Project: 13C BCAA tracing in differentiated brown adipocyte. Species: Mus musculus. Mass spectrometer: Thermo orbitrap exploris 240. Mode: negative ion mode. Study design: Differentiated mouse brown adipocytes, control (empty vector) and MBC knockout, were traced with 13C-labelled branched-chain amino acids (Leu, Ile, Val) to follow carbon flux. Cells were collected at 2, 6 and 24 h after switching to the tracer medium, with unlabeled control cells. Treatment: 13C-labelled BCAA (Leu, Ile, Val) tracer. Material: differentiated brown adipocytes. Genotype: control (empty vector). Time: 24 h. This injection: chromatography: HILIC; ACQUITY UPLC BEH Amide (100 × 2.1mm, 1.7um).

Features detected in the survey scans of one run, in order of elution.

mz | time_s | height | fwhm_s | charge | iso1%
580.363 | 234 | 2.7e5 | 3 | 1 | 35
235.182 | 234 | 1.4e5 | 43 | - | -
188.093 | 234 | 1.3e5 | 4 | - | -
129.019 | 234 | 1.2e5 | 8 | - | -
352.130 | 234 | 9.6e4 | 5 | - | -
178.118 | 234 | 9.1e4 | 3 | - | -
155.002 | 235 | 5.7e5 | 27 | - | -
139.985 | 235 | 4.1e5 | 4 | - | -
224.962 | 235 | 2.7e5 | 4 | - | -
450.263 | 235 | 2.1e5 | 7 | 1 | 29
422.268 | 235 | 9.3e4 | 3 | - | -
103.031 | 236 | 1.2e5 | 7 | - | -
566.347 | 236 | 7.8e4 | 3 | - | -
412.157 | 236 | 7.6e4 | 8 | - | -
554.347 | 236 | 1.1e6 | 3 | 1 | 32
176.039 | 236 | 7.6e5 | 3 | - | -
557.321 | 236 | 2.0e5 | 3 | - | -
530.302 | 236 | 1.8e5 | 3 | - | -
166.015 | 236 | 7.7e4 | 43 | - | -
500.279 | 237 | 8.6e4 | 3 | - | -
552.331 | 238 | 7.5e5 | 4 | 1 | 33
115.040 | 238 | 2.1e5 | 6 | - | -
540.331 | 238 | 1.7e5 | 3 | 1 | 32
543.341 | 238 | 1.7e5 | 3 | 1 | 52
528.287 | 238 | 1.3e5 | 2 | - | -
480.310 | 238 | 1.3e5 | 3 | - | -
555.305 | 238 | 1.3e5 | 4 | - | -
342.130 | 238 | 1.2e5 | 7 | 1 | 14
478.294 | 239 | 5.2e5 | 3 | 1 | 28
190.054 | 240 | 7.3e5 | 4 | 1 | 13
466.294 | 240 | 1.0e5 | 3 | - | -
117.056 | 241 | 4.1e5 | 5 | - | -
120.066 | 241 | 1.6e5 | 4 | - | -
121.069 | 241 | 1.2e5 | 4 | - | -
76.040 | 241 | 1.2e5 | 5 | - | -
464.278 | 241 | 8.6e4 | 3 | - | -
452.278 | 241 | 6.2e5 | 3 | 1 | 30
177.999 | 241 | 1.7e5 | 29 | 1 | 17
143.035 | 241 | 8.2e4 | 11 | - | -
133.051 | 242 | 4.6e5 | 7 | 1 | 10
191.050 | 242 | 7.8e4 | 13 | - | -
450.263 | 243 | 8.3e5 | 3 | 1 | 27
485.092 | 243 | 3.0e5 | 5 | 1 | 34
535.240 | 243 | 8.0e4 | 3 | - | -
215.033 | 243 | 7.9e4 | 9 | - | -
224.068 | 244 | 2.2e5 | 12 | 1 | 16
197.043 | 246 | 5.6e5 | 27 | - | -
201.026 | 246 | 4.1e5 | 24 | - | -
223.082 | 246 | 1.5e5 | 6 | - | -
325.089 | 246 | 5.8e5 | 9 | 1 | 14
298.070 | 246 | 1.8e5 | 10 | 1 | 11
164.092 | 246 | 1.2e5 | 4 | - | -
181.000 | 247 | 2.6e5 | 3 | - | -
199.011 | 247 | 9.9e4 | 3 | - | -
116.973 | 248 | 8.8e4 | 40 | - | -
151.026 | 249 | 2.5e5 | 3 | - | -
226.083 | 250 | 2.3e5 | 5 | 1 | 13
252.088 | 250 | 1.4e5 | 3 | - | -
258.056 | 250 | 1.2e5 | 7 | - | -
448.307 | 250 | 9.4e4 | 8 | 1 | 26
110.976 | 251 | 9.4e5 | 3 | - | -
80.965 | 251 | 6.6e5 | 3 | - | -
165.943 | 251 | 2.5e5 | 4 | - | -
195.953 | 251 | 2.4e5 | 4 | - | -
286.105 | 251 | 1.3e5 | 6 | - | -
321.051 | 251 | 1.1e5 | 6 | - | -
214.930 | 251 | 8.2e4 | 3 | - | -
144.030 | 251 | 1.2e5 | 3 | - | -
119.947 | 253 | 3.9e5 | 38 | - | -
286.051 | 253 | 8.4e4 | 15 | 1 | 16
488.092 | 255 | 1.4e5 | 7 | 1 | 34
192.959 | 255 | 9.0e4 | 24 | - | -
272.035 | 256 | 8.5e4 | 6 | - | -
285.119 | 256 | 1.2e5 | 6 | 1 | 16
261.075 | 256 | 7.6e4 | 6 | - | -
225.098 | 257 | 9.0e4 | 6 | - | -
122.073 | 258 | 8.1e5 | 4 | - | -
117.056 | 258 | 1.7e5 | 5 | - | -
267.074 | 258 | 1.6e5 | 5 | - | -
203.023 | 258 | 8.5e4 | 23 | - | -
216.981 | 258 | 8.4e4 | 5 | - | -
253.033 | 259 | 1.7e5 | 43 | 1 | 9
217.003 | 260 | 7.5e5 | 33 | 1 | 6
190.037 | 260 | 6.0e5 | 7 | - | -
132.029 | 260 | 1.7e5 | 12 | - | -
172.958 | 260 | 1.5e5 | 34 | - | -
219.978 | 260 | 8.6e4 | 20 | - | -
325.108 | 260 | 8.2e4 | 3 | - | -
163.061 | 260 | 8.0e4 | 6 | - | -
201.026 | 261 | 5.9e5 | 17 | - | -
156.991 | 261 | 1.8e5 | 42 | - | -
299.006 | 261 | 9.3e4 | 13 | - | -
174.992 | 261 | 8.1e4 | 19 | - | -
115.005 | 262 | 9.6e4 | 3 | - | -
179.056 | 263 | 2.3e5 | 2 | - | -
182.930 | 264 | 5.2e5 | 3 | - | -
202.068 | 265 | 6.3e5 | 7 | - | -
261.047 | 265 | 2.8e5 | 10 | - | -
225.927 | 265 | 1.8e5 | 20 | - | -
270.976 | 265 | 1.2e5 | 8 | - | -
243.968 | 266 | 4.9e5 | 3 | - | -
291.058 | 266 | 4.1e5 | 7 | - | -
277.024 | 266 | 3.0e5 | 10 | - | -
174.002 | 266 | 2.3e5 | 6 | - | -
267.072 | 266 | 1.9e5 | 7 | - | -
488.092 | 266 | 1.9e5 | 6 | - | -
71.014 | 267 | 8.5e5 | 15 | - | -
190.052 | 267 | 8.0e5 | 6 | - | -
307.035 | 267 | 7.2e5 | 5 | - | -
293.034 | 267 | 6.3e5 | 4 | - | -
115.021 | 267 | 5.5e5 | 7 | - | -
787.284 | 267 | 4.8e5 | 5 | - | -
433.144 | 267 | 4.2e5 | 3 | - | -
217.012 | 267 | 4.2e5 | 6 | - | -
213.021 | 267 | 2.0e5 | 8 | - | -
114.024 | 267 | 1.9e5 | 5 | - | -
94.925 | 267 | 1.8e5 | 9 | - | -
192.998 | 267 | 1.7e5 | 6 | - | -
512.336 | 267 | 1.2e5 | 6 | - | -
119.035 | 267 | 6.6e5 | 7 | - | -
155.010 | 267 | 5.5e5 | 3 | - | -
288.986 | 267 | 4.4e5 | 6 | - | -
114.020 | 267 | 2.3e5 | 37 | - | -
125.001 | 267 | 1.1e5 | 7 | - | -
203.087 | 268 | 9.9e5 | 5 | - | -
171.028 | 268 | 5.2e5 | 15 | - | -
188.061 | 268 | 2.3e5 | 12 | - | -
146.983 | 268 | 1.4e5 | 8 | - | -
125.900 | 268 | 1.3e5 | 9 | - | -
313.052 | 268 | 1.2e5 | 8 | - | -
74.025 | 268 | 9.9e4 | 11 | - | -
134.895 | 269 | 2.0e5 | 4 | - | -
222.012 | 269 | 1.5e5 | 4 | - | -
247.014 | 270 | 2.2e5 | 16 | - | -
179.956 | 270 | 1.1e5 | 11 | - | -
189.058 | 271 | 5.7e5 | 13 | - | -
224.079 | 271 | 9.5e4 | 9 | - | -
129.056 | 271 | 8.4e4 | 8 | - | -
149.995 | 271 | 7.7e4 | 8 | - | -
202.074 | 272 | 8.9e5 | 5 | - | -
103.040 | 272 | 1.7e5 | 4 | - | -
117.010 | 273 | 5.0e5 | 6 | 1 | 13
119.035 | 273 | 4.7e5 | 12 | - | -
122.976 | 273 | 1.9e5 | 27 | - | -
72.017 | 273 | 9.0e4 | 22 | - | -
176.002 | 273 | 8.7e4 | 5 | - | -
99.028 | 273 | 8.7e4 | 19 | - | -
100.031 | 273 | 7.8e4 | 13 | - | -
111.020 | 274 | 4.6e5 | 28 | - | -
216.990 | 274 | 1.3e5 | 5 | - | -
266.090 | 274 | 1.2e5 | 3 | - | -
214.016 | 274 | 9.5e4 | 5 | - | -
127.001 | 274 | 9.1e4 | 4 | - | -
117.056 | 274 | 1.0e5 | 13 | - | -
132.013 | 275 | 7.7e5 | 6 | - | -
98.025 | 275 | 6.5e5 | 4 | - | -
284.063 | 275 | 2.2e5 | 10 | 1 | 13
231.036 | 276 | 1.8e5 | 19 | - | -
160.062 | 276 | 1.4e5 | 4 | - | -
101.024 | 277 | 1.1e6 | 7 | 1 | 12
116.007 | 277 | 9.9e5 | 44 | - | -
177.999 | 277 | 1.7e5 | 22 | 1 | 21
257.044 | 277 | 1.4e5 | 7 | - | -
187.037 | 277 | 9.6e4 | 5 | - | -
167.049 | 278 | 5.1e5 | 3 | - | -
204.075 | 278 | 3.5e5 | 4 | - | -
201.058 | 278 | 2.2e5 | 4 | - | -
219.067 | 278 | 1.5e5 | 4 | - | -
273.067 | 278 | 1.3e5 | 5 | - | -
164.039 | 278 | 1.0e5 | 2 | - | -
73.030 | 278 | 6.3e5 | 5 | - | -
223.100 | 278 | 5.3e5 | 2 | - | -
117.010 | 278 | 5.0e5 | 8 | - | -
109.058 | 278 | 2.1e5 | 3 | - | -
296.074 | 278 | 1.4e5 | 6 | - | -
265.043 | 278 | 1.4e5 | 4 | - | -
98.025 | 279 | 6.1e5 | 14 | - | -
526.166 | 279 | 5.0e5 | 7 | 1 | 33
253.033 | 279 | 1.1e5 | 39 | - | -
101.024 | 281 | 1.0e6 | 12 | - | -
305.056 | 281 | 2.3e5 | 20 | - | -
111.020 | 282 | 4.6e5 | 3 | - | -
597.305 | 282 | 2.6e5 | 6 | 1 | 41
188.045 | 283 | 6.7e5 | 3 | - | -
189.049 | 283 | 1.8e5 | 4 | - | -
170.833 | 283 | 7.8e4 | 20 | - | -
242.078 | 283 | 2.4e5 | 5 | 1 | 13
176.981 | 283 | 9.1e4 | 14 | - | -
76.040 | 284 | 8.8e5 | 4 | - | -
111.020 | 284 | 4.9e5 | 30 | - | -
571.290 | 284 | 1.4e5 | 6 | 1 | 47
306.058 | 285 | 3.4e5 | 5 | 1 | 14
328.040 | 285 | 1.3e5 | 5 | - | -
569.274 | 286 | 1.3e5 | 5 | 1 | 42
192.959 | 286 | 1.0e5 | 17 | - | -
204.000 | 287 | 7.4e4 | 22 | - | -
217.003 | 288 | 1.2e6 | 18 | - | -
190.072 | 288 | 5.1e5 | 4 | 1 | 8
299.006 | 288 | 1.7e5 | 13 | 1 | 7
219.978 | 288 | 1.3e5 | 23 | - | -
